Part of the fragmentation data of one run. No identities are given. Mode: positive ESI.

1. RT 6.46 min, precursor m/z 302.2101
80.9458(11) 97.9909(7) 107.0841(6) 144.0413(14) 159.0666(100) 172.0757(21) 186.0893(37) 199.1001(8) 203.0110(6) 212.2425(6) 221.8714(7) 254.2879(8) 282.2794(7) 302.2132(54)

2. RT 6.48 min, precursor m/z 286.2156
131.0867(1) 146.0571(2) 159.0668(50) 168.0783(3) 172.0757(26) 184.0748(34) 186.0886(9) 188.1077(2) 198.0872(3) 202.9303(2) 233.1533(2) 249.1876(3) 284.2008(30) 286.2162(100)

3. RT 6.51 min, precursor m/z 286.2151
60.0433(3) 88.0743(3) 107.0173(4) 146.0561(3) 159.0675(52) 160.0717(11) 172.0746(37) 175.0618(5) 184.0742(30) 198.0899(9) 230.1588(2) 252.2374(3) 284.1999(24) 286.2153(100)

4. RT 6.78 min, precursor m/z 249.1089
109.1002(2) 124.0834(2) 133.9692(4) 137.0582(20) 145.0210(5) 157.0241(5) 175.1101(4) 192.1384(3) 193.1214(100) 195.1263(2) 202.0989(2) 209.0962(3) 229.1569(2) 246.2443(2)

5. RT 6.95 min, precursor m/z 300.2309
159.0676(52) 160.0717(6) 168.0818(3) 172.0751(23) 184.0756(28) 186.0896(4) 198.0909(2) 214.1201(2) 298.2164(21) 300.2321(100)

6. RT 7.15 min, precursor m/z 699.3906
184.0732(96) 190.1534(6) 211.1313(11) 315.1039(34) 316.1096(6) 333.1196(5) 343.2214(14) 357.1470(6) 407.2791(30) 503.2431(21) 511.0750(5) 553.3370(15) 644.0140(12) 699.3928(100)

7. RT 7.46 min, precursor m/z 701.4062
153.1225(2) 184.0723(41) 211.1275(8) 239.1627(2) 315.1031(28) 333.1164(2) 341.2053(3) 357.1885(2) 409.2922(36) 503.2483(6) 531.2782(5) 555.3488(10) 644.0151(4) 701.4077(100)

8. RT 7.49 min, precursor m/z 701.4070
86.0954(3) 169.0464(6) 184.0735(71) 186.0750(3) 211.1308(6) 239.1591(3) 315.1057(50) 333.1163(7) 358.1958(3) 409.2918(52) 410.2975(15) 503.2486(15) 555.3469(17) 701.4055(100)

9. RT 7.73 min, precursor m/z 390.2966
97.1025(7) 135.0029(13) 142.0168(6) 149.0239(12) 165.0561(6) 199.0446(7) 219.0822(6) 246.1614(7) 269.1758(6) 289.1867(6) 295.1881(7) 299.1194(7) 351.7880(7) 390.2960(100)

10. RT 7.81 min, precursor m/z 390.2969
94.0736(6) 121.0232(7) 137.1168(8) 161.0769(8) 192.1365(7) 213.0896(7) 226.9057(6) 237.0571(7) 265.2711(9) 292.8365(6) 324.3147(7) 331.2142(10) 387.0863(6) 390.2979(100)

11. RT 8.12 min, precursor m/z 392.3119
81.0151(7) 97.0996(6) 136.0727(9) 149.0247(24) 158.9917(6) 164.1051(13) 207.1545(7) 236.0907(7) 251.1260(8) 262.1788(100) 276.1936(21) 291.0505(7) 313.2037(9) 349.2447(6)

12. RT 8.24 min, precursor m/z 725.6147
184.0725(14) 374.3035(100) 375.3062(25) 376.3054(4)

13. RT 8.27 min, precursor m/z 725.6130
86.0958(13) 155.1173(8) 184.0721(100) 214.0857(8) 265.1342(8) 315.1012(9) 335.2581(9) 374.3019(92) 385.1790(10) 437.3226(12) 502.1799(8) 531.2707(8) 666.4883(11) 723.3818(8)

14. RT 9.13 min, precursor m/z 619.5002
262.1770(100) 266.1723(8) 276.1924(14) 351.9586(11) 374.3030(18) 393.9731(14) 415.9706(13) 455.9923(15) 475.9903(17) 477.9879(30) 540.0071(70) 558.0176(30) 615.5770(10) 617.4799(8)

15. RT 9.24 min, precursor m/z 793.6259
81.0206(9) 94.0242(10) 136.0732(14) 178.1182(9) 184.0715(100) 192.1342(13) 207.1586(12) 221.1757(71) 236.1595(12) 250.1765(98) 266.1728(31) 362.3081(12) 409.2589(9) 737.4553(9)

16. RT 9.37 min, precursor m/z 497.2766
111.0394(4) 111.0559(4) 146.0656(4) 193.0880(6) 269.1135(6) 309.1190(6) 364.1705(6) 381.3007(10) 436.4991(5) 441.2186(26) 494.5663(35) 495.2634(10) 495.5703(9) 497.2762(100)

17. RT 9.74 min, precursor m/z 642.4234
144.0746(5) 166.0899(8) 191.1447(3) 283.2636(4) 308.1853(5) 421.2446(3) 505.2958(3) 594.5936(3) 599.5118(2) 631.4302(4) 632.4307(4) 639.9457(5) 640.4432(6) 642.4232(100)

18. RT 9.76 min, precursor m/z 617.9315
133.0865(82) 144.0780(31) 166.0906(30) 177.1109(48) 188.1023(40) 210.1138(48) 264.2661(33) 377.2099(32) 520.5096(29) 540.0043(45) 609.9243(32) 614.3318(27) 615.5807(100) 617.9345(62)

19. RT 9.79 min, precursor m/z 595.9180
89.0588(100) 133.0840(66) 144.0775(57) 166.0897(94) 177.1112(90) 188.1028(81) 210.1155(74) 221.1396(33) 254.1417(31) 309.1867(36) 310.3100(30) 559.2947(34) 585.4345(26) 592.3180(33)

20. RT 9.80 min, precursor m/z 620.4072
133.0844(11) 166.0903(8) 232.1310(5) 264.2688(5) 336.2588(5) 477.9877(6) 540.0028(23) 543.2750(5) 574.3081(10) 609.4245(6) 616.5854(7) 617.9338(8) 618.4329(9) 620.4124(100)

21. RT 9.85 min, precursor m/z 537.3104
140.0662(3) 252.2673(7) 264.2690(100) 265.2713(31) 282.2781(60) 299.3065(11) 318.7925(9) 363.7873(4) 408.7898(6) 453.7838(5) 479.2748(5) 497.2697(4) 520.5102(5) 537.3087(62)

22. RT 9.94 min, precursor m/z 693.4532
105.0679(3) 156.1404(3) 184.0731(7) 209.0754(4) 227.1244(5) 269.1349(3) 311.2985(2) 415.2309(3) 437.2148(18) 483.3690(5) 505.3490(13) 506.3694(3) 691.5044(5) 693.4564(100)

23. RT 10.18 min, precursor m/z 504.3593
83.0868(6) 116.1055(9) 165.9217(5) 269.1633(6) 291.1122(51) 321.1191(9) 347.1752(100) 348.1800(17) 377.1894(9) 403.2377(40) 433.2556(6) 459.2996(23) 500.5157(8) 501.3800(8)

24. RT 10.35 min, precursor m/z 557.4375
210.0750(3) 252.2710(3) 264.2690(17) 282.2762(8) 361.1597(3) 401.2215(4) 473.2794(4) 478.0873(2) 536.5002(2) 553.6369(3) 554.8679(3) 555.1223(10) 555.4116(3) 557.4382(100)

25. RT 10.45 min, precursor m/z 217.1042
57.0682(3) 69.0677(3) 83.0841(26) 97.1019(7) 103.0902(3) 111.0328(4) 129.0328(3) 135.9230(7) 156.1741(30) 176.9538(3) 198.1837(3) 214.1168(6) 215.1233(19) 217.1035(100)

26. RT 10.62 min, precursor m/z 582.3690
71.0836(2) 264.2681(4) 282.2795(6) 301.2135(8) 327.0787(14) 397.1573(31) 467.2358(38) 468.2371(12) 537.3124(100) 538.3157(33) 539.3190(6) 578.6550(5) 579.6637(3) 580.6705(3)

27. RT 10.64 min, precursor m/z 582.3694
282.2782(3) 301.2131(7) 327.0793(12) 328.0812(4) 397.1568(29) 467.2346(46) 468.2377(16) 537.3133(100) 538.3153(42) 539.3210(7) 578.6548(3) 579.6705(3)

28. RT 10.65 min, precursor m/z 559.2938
161.1326(2) 189.1586(2) 264.2697(7) 282.2812(12) 299.3046(5) 301.2127(13) 310.3103(9) 327.3340(6) 538.3170(3) 555.3979(2) 556.1209(3) 557.1190(3) 557.4353(17) 559.2930(100)

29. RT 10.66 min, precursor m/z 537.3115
256.2639(10) 264.2692(15) 281.2946(21) 282.2786(100) 299.3055(14) 300.3070(17) 311.2932(10) 327.0757(18) 363.7910(12) 397.1542(28) 408.7897(16) 453.7869(16) 467.2368(43) 537.3126(39)

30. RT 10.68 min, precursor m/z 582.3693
282.2803(14) 301.2146(77) 327.0791(13) 397.1560(34) 398.1588(8) 467.2357(49) 468.2401(15) 537.3130(100) 538.3156(40) 539.3187(7) 578.6617(15) 579.3133(5) 579.6697(14) 580.6667(7)

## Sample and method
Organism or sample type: Pseudomonas aeruginosa
Acquired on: impact
Preparation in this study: Cultures extracted with 1:1 ethyl acetate/methanol, dried, resuspended in methanol with glycocholic acid, diluted 10-fold. Bruker Maxis II qTOF, Agilent UPLC, Kinetex C18, 9 min water-acetonitrile gradient with 0.1% formic acid, positive mode data-dependent MS/MS.
Strain: PAO1
Time: 72 h
Medium: SCFM1 with 0.5% porcine gastric mucin
Study: Porcine Gastric Mucin Impacts Pseudomonas aeruginosa Chemotype
Accession: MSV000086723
